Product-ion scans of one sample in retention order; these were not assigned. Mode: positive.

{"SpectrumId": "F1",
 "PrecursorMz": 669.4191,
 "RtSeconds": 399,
 "data": [[669.417,10000]]}

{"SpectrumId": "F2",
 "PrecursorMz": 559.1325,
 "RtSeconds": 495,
 "data": [[559.131,10000],[358.068,541],[357.069,599],[301.213,638],[301.058,1265],[300.066,486],[299.062,626],[287.006,471],[223.064,728]]}

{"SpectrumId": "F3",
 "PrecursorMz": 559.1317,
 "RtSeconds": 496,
 "data": [[559.128,10000],[356.076,494],[301.055,465],[225.053,663],[224.059,448],[209.028,773],[208.030,465],[95.086,453],[80.947,523]]}

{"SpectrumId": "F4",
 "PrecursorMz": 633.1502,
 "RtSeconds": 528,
 "data": [[633.150,10000],[361.030,310],[360.030,324],[358.069,279],[357.068,1135],[356.070,591],[355.069,760],[301.062,324],[300.064,520],[299.062,750],[287.009,403],[281.052,473],[266.998,322],[226.044,275],[225.062,407],[225.042,411],[224.064,353],[223.062,693]]}

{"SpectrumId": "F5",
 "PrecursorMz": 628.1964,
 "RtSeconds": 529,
 "data": [[625.396,941],[372.105,826],[371.103,2234],[359.029,1926],[357.066,1871],[356.070,3572],[355.070,10000],[341.020,783],[300.064,1191],[299.062,3416],[285.010,2676],[281.051,1577],[266.999,1906],[225.045,1437],[224.063,1091],[223.064,5117],[149.045,815],[73.048,826]]}

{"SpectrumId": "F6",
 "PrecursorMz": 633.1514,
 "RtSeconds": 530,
 "data": [[633.150,10000],[373.096,648],[361.027,275],[358.067,363],[357.066,1310],[356.072,854],[355.070,966],[341.023,373],[301.060,327],[300.062,539],[299.061,553],[287.011,944],[285.005,401],[281.050,579],[266.998,546],[225.048,313],[223.064,909],[73.046,275]]}

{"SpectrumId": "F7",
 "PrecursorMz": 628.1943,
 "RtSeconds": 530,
 "data": [[625.389,1012],[429.083,1287],[371.101,1772],[359.026,1765],[357.064,1863],[356.071,4348],[355.068,10000],[341.017,1247],[300.061,1027],[299.062,3909],[286.011,1024],[285.011,3899],[281.050,3032],[266.997,1600],[225.042,1906],[224.067,1624],[223.063,3823],[73.046,1153]]}

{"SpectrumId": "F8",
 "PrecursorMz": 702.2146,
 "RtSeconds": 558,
 "data": [[431.089,1096],[429.089,2406],[372.102,850],[371.104,2244],[360.032,1265],[359.029,1952],[357.066,1096],[356.072,2803],[355.072,10000],[341.019,1576],[300.057,856],[299.061,3438],[285.009,2522],[281.052,1621],[267.000,1206],[225.042,1401],[223.063,4021],[207.032,804]]}

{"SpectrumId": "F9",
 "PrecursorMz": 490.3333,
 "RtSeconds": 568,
 "data": [[490.337,10000],[208.044,2103],[184.889,663],[80.951,445]]}

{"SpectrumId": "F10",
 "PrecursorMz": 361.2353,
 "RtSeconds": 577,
 "data": [[361.234,10000],[190.902,484],[184.887,1617]]}

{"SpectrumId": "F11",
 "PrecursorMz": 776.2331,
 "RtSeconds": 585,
 "data": [[429.081,2375],[373.085,981],[372.100,942],[371.101,2856],[361.022,923],[360.026,1759],[359.030,3394],[357.069,2260],[356.068,3730],[355.070,10000],[341.022,961],[299.063,5088],[285.008,1818],[281.050,3164],[267.000,1000],[225.043,1587],[223.064,2433],[80.947,1135]]}

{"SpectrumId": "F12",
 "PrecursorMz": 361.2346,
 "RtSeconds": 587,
 "data": [[361.234,10000],[184.890,1035],[80.950,497]]}

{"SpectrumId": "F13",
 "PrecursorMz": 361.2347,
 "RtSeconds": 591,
 "data": [[361.235,10000],[184.889,1964],[80.948,763]]}

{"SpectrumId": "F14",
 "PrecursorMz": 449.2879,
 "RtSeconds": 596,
 "data": [[449.288,10000],[447.276,864],[243.844,634],[187.037,789],[184.888,1571],[82.945,515]]}

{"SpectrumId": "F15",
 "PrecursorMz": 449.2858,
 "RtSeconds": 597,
 "data": [[449.289,10000],[242.846,1088],[184.887,1541],[80.947,642]]}

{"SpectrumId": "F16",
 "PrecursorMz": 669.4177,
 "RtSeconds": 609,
 "data": [[669.420,10000],[667.399,623],[342.771,526],[284.812,655],[216.925,623],[80.949,1053]]}

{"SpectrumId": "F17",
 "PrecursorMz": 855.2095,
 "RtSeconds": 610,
 "data": [[855.208,10000],[445.116,589],[430.092,646],[373.094,681],[372.101,864],[371.100,1109],[361.030,606],[360.025,692],[359.029,520],[357.070,2927],[356.072,2115],[355.067,3494],[343.026,520],[300.062,589],[299.054,920],[281.053,903],[223.062,1092],[149.044,961]]}

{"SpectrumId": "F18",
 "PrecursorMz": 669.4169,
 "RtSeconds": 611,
 "data": [[669.417,10000],[284.809,680],[196.862,558],[80.949,1274]]}

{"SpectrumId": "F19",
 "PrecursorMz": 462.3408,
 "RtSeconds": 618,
 "data": [[462.341,10000],[460.328,154],[184.889,261],[181.020,144],[175.034,145]]}

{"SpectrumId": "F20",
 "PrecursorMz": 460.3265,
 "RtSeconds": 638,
 "data": [[460.326,10000],[195.035,814],[194.025,1643],[184.888,397],[158.964,427],[132.990,407],[80.948,663]]}

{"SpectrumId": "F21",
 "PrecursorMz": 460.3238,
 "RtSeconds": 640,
 "data": [[460.324,10000],[195.034,1057],[194.029,986],[184.885,493],[158.963,468],[90.977,634],[80.949,583]]}

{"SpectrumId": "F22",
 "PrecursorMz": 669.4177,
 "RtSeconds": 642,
 "data": [[669.416,10000],[226.951,466],[216.922,980],[206.892,466]]}

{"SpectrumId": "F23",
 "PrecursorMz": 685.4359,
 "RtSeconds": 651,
 "data": [[685.435,10000],[226.950,60]]}

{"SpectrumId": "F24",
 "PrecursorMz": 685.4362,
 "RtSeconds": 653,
 "data": [[685.436,10000]]}

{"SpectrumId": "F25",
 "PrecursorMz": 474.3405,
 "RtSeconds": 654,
 "data": [[474.339,10000],[472.279,95],[471.337,117],[211.045,105],[210.035,99],[209.050,713],[208.043,1144],[158.962,115],[90.977,116],[80.947,130]]}

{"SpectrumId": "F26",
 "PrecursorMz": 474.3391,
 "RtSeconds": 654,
 "data": [[474.340,10000],[471.322,104],[210.042,142],[209.048,623],[208.043,1431],[184.892,66],[90.977,81],[80.948,117]]}

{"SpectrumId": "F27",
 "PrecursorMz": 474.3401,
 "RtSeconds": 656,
 "data": [[474.341,10000],[471.334,57],[210.039,118],[209.049,735],[208.041,1343],[90.977,57]]}

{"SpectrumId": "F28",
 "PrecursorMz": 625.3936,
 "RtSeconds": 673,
 "data": [[625.392,4011],[623.034,2747],[622.029,10000],[540.005,1249]]}

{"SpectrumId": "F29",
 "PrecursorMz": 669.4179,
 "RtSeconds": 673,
 "data": [[669.418,10000],[667.555,389],[667.407,389],[226.952,1296],[218.918,646],[158.963,489]]}

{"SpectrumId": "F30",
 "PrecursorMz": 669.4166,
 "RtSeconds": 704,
 "data": [[669.418,10000],[226.951,602],[158.964,634]]}

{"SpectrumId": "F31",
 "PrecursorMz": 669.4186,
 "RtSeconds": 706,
 "data": [[669.417,10000],[667.402,367],[282.275,433],[226.952,1080],[158.964,342],[90.977,767]]}

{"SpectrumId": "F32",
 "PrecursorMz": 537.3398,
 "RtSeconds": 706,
 "data": [[537.341,10000],[299.302,1035],[283.277,461],[282.278,2656],[281.297,337],[199.095,285]]}

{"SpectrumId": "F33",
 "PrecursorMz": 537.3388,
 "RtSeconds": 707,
 "data": [[537.339,10000],[535.511,236],[535.323,273],[534.507,228],[299.306,424],[282.277,1783],[281.292,373],[199.095,225]]}

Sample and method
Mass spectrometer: maXis
Sample: method: C18 RP-UHPLC, Bruker maXis Impact; run type: blank
Data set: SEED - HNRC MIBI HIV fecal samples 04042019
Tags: CMI, SEED, HIV, fecal, Human
